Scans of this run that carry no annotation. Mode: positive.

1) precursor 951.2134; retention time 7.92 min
m/z,相対強度
210.9969,31
285.0233,31
359.0460,72
433.0695,359
434.0693,145
435.0667,70
467.0959,284
468.0983,125
469.0945,84
470.0962,21
507.0906,119
508.0905,65
509.0914,37
541.1185,1000
542.1191,498
543.1179,326
544.1179,96
545.1140,28
615.1402,215
616.1394,130
617.1367,99
618.1389,37
689.1623,23
797.2061,23
798.2057,22

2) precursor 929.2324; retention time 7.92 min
m/z,相対強度
223.0434,39
225.0217,23
239.0763,22
284.9945,39
285.9957,28
299.0475,60
300.0482,41
301.0443,38
341.0069,26
355.0586,186
356.0592,140
357.0562,122
358.0578,37
359.0160,73
359.0582,25
360.0201,47
361.0165,46
371.0920,73
372.0929,39
373.0854,37
429.0805,43
430.0833,34
431.0782,41
445.1140,23
447.1103,23
795.2083,44
796.2095,42
929.2310,1000

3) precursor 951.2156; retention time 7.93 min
m/z,相対強度
210.9964,36
285.0239,28
359.0471,71
360.0466,27
433.0698,379
434.0707,135
435.0670,80
467.0969,289
468.0985,115
469.0974,92
470.0943,24
507.0920,127
508.0919,56
509.0902,29
541.1182,1000
542.1188,526
543.1166,322
544.1162,113
545.1147,37
615.1402,214
616.1422,116
617.1380,94
618.1404,32
689.1617,24
798.2068,26

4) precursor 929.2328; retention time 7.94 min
m/z,相対強度
149.0158,19
167.0292,26
223.0422,50
266.9809,26
284.9951,38
299.0464,89
300.0497,55
301.0463,39
341.0061,25
355.0591,176
356.0593,126
357.0580,123
358.0563,41
359.0199,100
360.0172,47
361.0137,51
362.0161,20
371.0906,56
372.0922,44
373.0850,44
429.0823,45
430.0803,41
431.0807,40
445.1127,27
795.2069,46
796.2131,26
797.2104,19
929.2325,1000

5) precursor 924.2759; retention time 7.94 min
m/z,相対強度
149.0147,49
167.0288,53
223.0429,192
225.0226,77
239.0751,61
266.9805,54
281.0358,94
284.9938,187
285.9947,46
297.0683,63
299.0474,270
300.0490,103
341.0064,83
355.0595,1000
356.0601,378
357.0577,185
359.0183,404
360.0188,116
361.0164,66
371.0911,386
372.0924,141
373.0798,89
415.0281,51
429.0825,329
430.0820,103
431.0775,114
445.1138,93
446.1133,66

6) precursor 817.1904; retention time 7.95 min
m/z,相対強度
150.9866,159
186.9727,103
214.9457,38
225.0143,78
235.9713,46
299.0392,309
300.0348,41
373.0638,660
374.0597,210
375.0608,91
467.0965,597
468.0988,215
469.0974,164
470.0945,41
541.1202,1000
542.1185,502
543.1168,185
544.1176,94
615.1371,84
617.1320,52
685.4376,79
686.4362,53

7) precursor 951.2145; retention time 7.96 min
m/z,相対強度
136.9693,23
210.9968,31
285.0230,36
359.0478,70
360.0473,21
433.0697,372
434.0698,117
435.0671,73
467.0971,313
468.0991,131
469.0962,74
470.0970,24
507.0908,119
508.0922,45
509.0888,28
541.1188,1000
542.1196,468
543.1169,337
544.1161,102
545.1166,31
615.1411,215
616.1404,120
617.1374,84
618.1384,35

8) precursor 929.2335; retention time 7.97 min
m/z,相対強度
223.0420,39
225.0220,30
239.0755,16
281.0334,19
284.9944,47
285.9977,17
286.9934,17
297.0674,19
299.0475,81
300.0479,61
301.0461,38
341.0048,28
355.0585,204
356.0604,175
357.0568,115
358.0562,36
359.0183,94
360.0190,57
361.0149,57
371.0917,64
372.0928,57
373.0879,42
374.0825,20
429.0828,58
430.0813,48
431.0804,48
446.1126,18
929.2335,1000

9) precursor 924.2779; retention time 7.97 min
m/z,相対強度
73.0033,42
149.0152,41
167.0287,58
223.0434,171
225.0230,82
239.0746,51
281.0338,70
284.9936,132
297.0677,76
299.0472,345
300.0463,67
301.0464,48
341.0068,72
355.0591,1000
356.0599,370
357.0576,193
359.0173,365
360.0185,122
361.0165,78
371.0916,405
372.0928,158
373.0856,101
415.0279,57
429.0818,321
430.0825,146
431.0810,79
445.1136,92
446.1156,56

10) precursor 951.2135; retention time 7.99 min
m/z,相対強度
136.9683,22
210.9968,33
285.0225,33
359.0455,77
433.0688,380
434.0693,131
435.0662,82
467.0966,313
468.0971,130
469.0954,81
470.0961,21
507.0908,131
508.0908,52
509.0889,32
541.1180,1000
542.1187,500
543.1165,335
544.1174,91
545.1149,32
615.1387,224
616.1391,132
617.1392,86
618.1370,35

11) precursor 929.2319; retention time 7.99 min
m/z,相対強度
149.0151,19
167.0281,21
223.0423,56
225.0240,25
281.0345,28
284.9951,52
285.9941,23
299.0473,77
300.0486,59
301.0458,33
341.0044,30
355.0591,216
356.0601,167
357.0564,151
358.0574,40
359.0182,104
360.0174,55
361.0155,58
371.0923,78
372.0890,51
373.0870,50
429.0823,59
430.0822,63
431.0809,53
432.0793,19
445.1146,24
446.1129,19
929.2306,1000

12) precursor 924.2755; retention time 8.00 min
m/z,相対強度
167.0284,55
223.0428,155
224.0447,58
225.0231,58
266.9810,40
281.0357,88
284.9943,152
297.0671,68
299.0466,316
300.0487,75
301.0444,49
341.0066,77
355.0583,1000
356.0597,312
357.0576,181
359.0172,378
360.0179,117
361.0137,60
371.0913,373
372.0915,108
373.0836,90
415.0285,52
429.0815,319
430.0818,104
431.0808,70
445.1122,104
446.1135,51
447.1090,49

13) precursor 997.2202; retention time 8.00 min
m/z,相対強度
210.9958,42
359.0439,76
361.0454,24
433.0683,475
434.0678,151
435.0700,87
436.0646,22
467.0957,242
468.0990,109
469.0924,75
470.0939,24
507.0906,163
508.0898,84
509.0900,40
541.1176,1000
542.1188,480
543.1163,315
544.1179,104
615.1392,214
616.1384,134
617.1376,86
618.1313,27
929.2307,697
930.2317,655
931.2324,605
932.2289,256
933.2327,128
934.2283,40

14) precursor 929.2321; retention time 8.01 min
m/z,相対強度
149.0151,23
167.0272,24
223.0425,70
225.0233,31
281.0362,23
284.9950,71
285.9958,32
297.0690,23
299.0473,113
300.0477,68
301.0447,58
341.0060,27
355.0584,290
356.0602,211
357.0569,182
358.0570,56
359.0186,120
360.0203,71
361.0160,73
371.0893,71
372.0911,58
373.0877,60
429.0818,80
430.0832,60
431.0803,45
445.1138,32
447.1123,22
929.2311,1000

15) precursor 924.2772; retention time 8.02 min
m/z,相対強度
149.0137,42
167.0287,75
223.0425,181
225.0229,63
239.0752,56
281.0347,70
284.9937,181
285.9952,43
297.0677,64
299.0476,322
300.0467,74
301.0448,43
341.0051,97
355.0594,1000
356.0602,354
357.0560,198
359.0170,377
360.0197,115
361.0160,79
371.0913,384
372.0921,137
373.0818,89
415.0272,38
429.0816,315
430.0818,126
431.0793,107
445.1125,125
446.1147,44

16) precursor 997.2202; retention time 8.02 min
m/z,相対強度
210.9973,30
285.0223,22
359.0464,74
433.0680,473
434.0703,195
435.0676,126
436.0672,22
467.0967,262
468.0979,116
469.0986,73
470.0964,28
507.0932,191
508.0934,71
509.0909,48
541.1179,1000
542.1194,521
543.1172,305
544.1209,85
615.1390,199
616.1417,106
617.1334,53
618.1346,30
929.2325,664
930.2333,638
931.2315,536
932.2313,305
933.2300,143
934.2260,42

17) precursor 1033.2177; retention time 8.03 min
m/z,相対強度
359.0439,32
433.0692,214
434.0689,61
435.0715,32
467.0966,689
468.0979,278
469.0962,139
470.0928,75
471.1000,26
507.0875,59
508.0893,40
509.0879,29
529.0723,163
530.0771,75
531.0740,23
541.1194,1000
542.1196,538
543.1170,350
544.1177,115
604.0984,24
615.1392,139
616.1428,79
617.1394,44
618.1368,21
973.1928,22

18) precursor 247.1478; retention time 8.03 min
m/z,相対強度
83.0185,63
107.0242,73
124.0535,1000
125.0569,83
148.0565,483
149.0591,71
165.0859,169
189.0879,48

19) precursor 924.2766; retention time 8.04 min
m/z,相対強度
149.0147,46
167.0281,55
223.0428,177
224.0445,37
225.0227,74
239.0741,40
281.0354,81
284.9940,152
297.0672,73
299.0464,350
300.0487,80
301.0467,57
341.0057,67
355.0591,1000
356.0599,327
357.0586,196
358.0583,37
359.0175,331
360.0177,115
361.0165,72
371.0918,390
372.0916,98
373.0839,88
415.0285,41
429.0818,299
430.0817,134
431.0801,87
445.1138,105

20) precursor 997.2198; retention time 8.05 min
m/z,相対強度
285.0201,38
359.0452,85
433.0685,459
434.0693,155
435.0666,111
467.0968,283
468.0975,139
469.0958,79
470.0915,21
507.0913,197
508.0934,91
509.0866,56
541.1177,1000
542.1202,440
543.1170,308
544.1161,87
545.1199,43
615.1409,192
616.1422,120
617.1400,83
618.1406,32
929.2333,782
930.2306,633
931.2299,608
932.2274,289
933.2311,97
934.2275,38

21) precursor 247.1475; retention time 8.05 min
m/z,相対強度
83.0203,64
107.0234,115
124.0534,1000
125.0557,46
148.0577,202
165.0860,114
189.0878,48

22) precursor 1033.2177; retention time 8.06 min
m/z,相対強度
359.0475,31
433.0685,251
434.0677,45
435.0647,38
455.0509,28
467.0968,685
468.0947,226
469.0950,177
470.0976,64
507.0891,83
508.0973,33
509.0894,26
529.0737,148
530.0774,57
531.0677,45
541.1178,1000
542.1201,521
543.1185,311
544.1198,96
545.1146,31
603.0883,22
615.1396,170
616.1424,89
617.1335,42
973.1957,23
974.1830,31
975.1900,27

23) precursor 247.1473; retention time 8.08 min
m/z,相対強度
107.0240,92
124.0531,1000
125.0568,102
148.0574,318
165.0861,54
166.9779,65

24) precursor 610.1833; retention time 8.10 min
m/z,相対強度
73.0039,109
91.0181,64
104.9559,118
149.0143,200
167.0273,183
168.0307,67
221.0628,147
239.0755,523
240.0764,113
266.9834,141
281.0338,89
284.9939,519
285.9944,149
286.9944,91
299.0463,551
300.0479,123
301.0446,88
303.0062,95
355.0591,1000
356.0590,323
357.0569,167
373.0670,69
400.9735,119
415.0290,116
418.9888,209
419.9915,67
420.9817,62
608.4230,117

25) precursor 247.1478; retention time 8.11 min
m/z,相対強度
107.0241,105
124.0533,1000
125.0548,60
148.0555,392
165.0889,77
166.9798,41

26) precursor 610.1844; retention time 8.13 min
m/z,相対強度
73.0040,90
104.9548,60
147.0355,57
149.0150,163
167.0278,248
186.9691,56
221.0629,175
225.0215,93
239.0753,476
240.0782,69
241.0751,52
266.9846,68
281.0337,139
284.9940,517
285.9951,128
286.9930,55
299.0481,485
300.0478,116
301.0444,83
303.0062,91
344.9655,91
355.0588,1000
356.0600,395
357.0583,224
400.9761,120
418.9885,175
419.9886,95
608.4211,100

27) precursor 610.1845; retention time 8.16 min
m/z,相対強度
73.0034,126
91.0179,67
149.0149,187
167.0282,226
168.0281,51
221.0638,167
239.0752,434
240.0769,115
266.9816,136
268.9626,56
281.0337,130
284.9935,514
285.9929,141
286.9925,60
299.0471,509
300.0489,120
301.0462,76
303.0051,74
344.9668,82
355.0594,1000
356.0602,333
357.0580,197
373.0712,72
400.9751,72
415.0283,98
418.9881,183
419.9876,62
608.4167,54

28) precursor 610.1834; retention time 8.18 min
m/z,相対強度
73.0027,122
149.0148,146
167.0278,262
168.0299,51
221.0630,189
225.0216,65
239.0747,517
240.0763,150
241.0717,68
266.9807,101
281.0352,145
284.9942,471
285.9929,120
286.9896,51
299.0466,483
300.0467,123
301.0435,111
344.9649,76
355.0591,1000
356.0598,408
357.0566,196
373.0708,56
400.9777,114
415.0281,115
418.9867,149
419.9870,76
420.9857,58
608.4213,69

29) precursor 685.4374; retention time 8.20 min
m/z,相対強度
685.4372,1000

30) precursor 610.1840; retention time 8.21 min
m/z,相対強度
73.0032,93
147.0349,69
149.0150,158
167.0278,220
221.0619,134
222.0632,47
225.0214,54
239.0751,455
240.0763,96
241.0719,73
266.9817,113
281.0345,93
284.9934,480
285.9950,152
286.9913,55
299.0474,429
300.0473,123
301.0430,72
303.0052,56
344.9656,81
355.0580,1000
356.0594,369
357.0573,193
358.0571,49
400.9764,89
415.0294,129
418.9878,141
419.9883,68

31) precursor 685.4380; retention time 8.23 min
m/z,相対強度
685.4374,1000

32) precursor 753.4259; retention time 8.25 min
m/z,相対強度
88.0719,107
685.4374,1000
686.4401,478
687.4439,99

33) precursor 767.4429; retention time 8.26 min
m/z,相対強度
102.0901,73
685.4376,1000
686.4399,478
687.4423,106

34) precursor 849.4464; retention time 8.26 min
m/z,相対強度
104.9547,37
186.9693,30
685.4377,1000
686.4410,514
687.4420,104
688.4470,21

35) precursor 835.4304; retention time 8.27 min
m/z,相対強度
104.9561,24
173.0516,59
175.0086,22
685.4375,1000
686.4407,481
687.4429,101

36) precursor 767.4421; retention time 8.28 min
m/z,相対強度
102.0906,83
685.4369,1000
686.4416,457
687.4439,122
688.4477,20

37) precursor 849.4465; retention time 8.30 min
m/z,相対強度
104.9550,43
186.9698,48
685.4373,1000
686.4412,479
687.4442,106
688.4467,20

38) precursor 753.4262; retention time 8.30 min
m/z,相対強度
88.0718,65
685.4378,1000
686.4406,510
687.4409,107
703.4506,25

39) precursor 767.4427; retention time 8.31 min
m/z,相対強度
102.0902,82
685.4379,1000
686.4404,496
687.4434,102

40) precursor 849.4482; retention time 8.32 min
m/z,相対強度
104.9554,44
186.9705,34
685.4377,1000
686.4402,459
687.4440,115

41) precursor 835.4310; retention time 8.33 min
m/z,相対強度
173.0532,42
176.0424,20
685.4374,1000
686.4415,502
687.4429,115

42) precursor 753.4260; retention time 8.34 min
m/z,相対強度
88.0723,87
685.4368,1000
686.4404,518
687.4451,112
688.4453,23

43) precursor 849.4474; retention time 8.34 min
m/z,相対強度
104.9554,36
186.9690,36
685.4371,1000
686.4395,487
687.4432,104
688.4507,20

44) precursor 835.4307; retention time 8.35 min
m/z,相対強度
173.0510,27
685.4380,1000
686.4405,491
687.4439,133

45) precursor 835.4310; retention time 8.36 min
m/z,相対強度
173.0511,28
176.0391,28
685.4366,1000
686.4401,484
687.4454,109

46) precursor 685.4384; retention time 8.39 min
m/z,相対強度
685.4383,1000

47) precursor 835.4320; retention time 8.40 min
m/z,相対強度
173.0528,35
685.4377,1000
686.4406,454
687.4446,125
688.4406,22

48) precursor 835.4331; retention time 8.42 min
m/z,相対強度
173.0517,27
685.4379,1000
686.4417,504
687.4429,125

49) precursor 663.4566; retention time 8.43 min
m/z,相対強度
254.9630,23
327.0654,32
383.1299,76
384.1343,27
439.1975,377
440.1990,155
495.2615,1000
496.2662,329
497.2678,41
551.3246,478
552.3345,173
553.3351,28
607.3893,313
608.4008,105
609.3923,31
663.4575,83

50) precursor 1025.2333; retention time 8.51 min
m/z,相対強度
136.9684,26
210.9962,22
359.0468,30
433.0675,93
434.0683,34
467.0972,268
468.0968,110
469.0965,62
507.0905,223
508.0918,96
509.0877,48
541.1184,1000
542.1188,500
543.1168,283
544.1175,105
545.1166,23
581.1125,77
582.1100,38
583.1127,23
615.1392,265
616.1387,197
617.1354,105
618.1377,41
689.1586,34
690.1634,28

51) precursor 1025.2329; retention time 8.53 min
m/z,相対強度
136.9697,24
285.0242,31
359.0450,26
433.0681,83
434.0679,34
467.0958,272
468.0962,112
469.0951,73
470.0981,21
507.0907,216
508.0919,98
509.0896,52
510.0861,21
541.1179,1000
542.1188,481
543.1166,317
544.1177,100
545.1177,30
581.1133,89
582.1117,50
583.1083,34
615.1387,241
616.1414,151
617.1378,104
618.1378,36
689.1624,48
690.1611,37
691.1539,27

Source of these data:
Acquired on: impact HD
Study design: Paenibacillus cultures were grown in nutrient broth or BHI medium supplemented with coffee extracts or other additives (S1, S2) at several doses. Cultures were sampled at 48 h and 96 h to see how additives change the metabolome.
Sample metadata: run type: blank
Project: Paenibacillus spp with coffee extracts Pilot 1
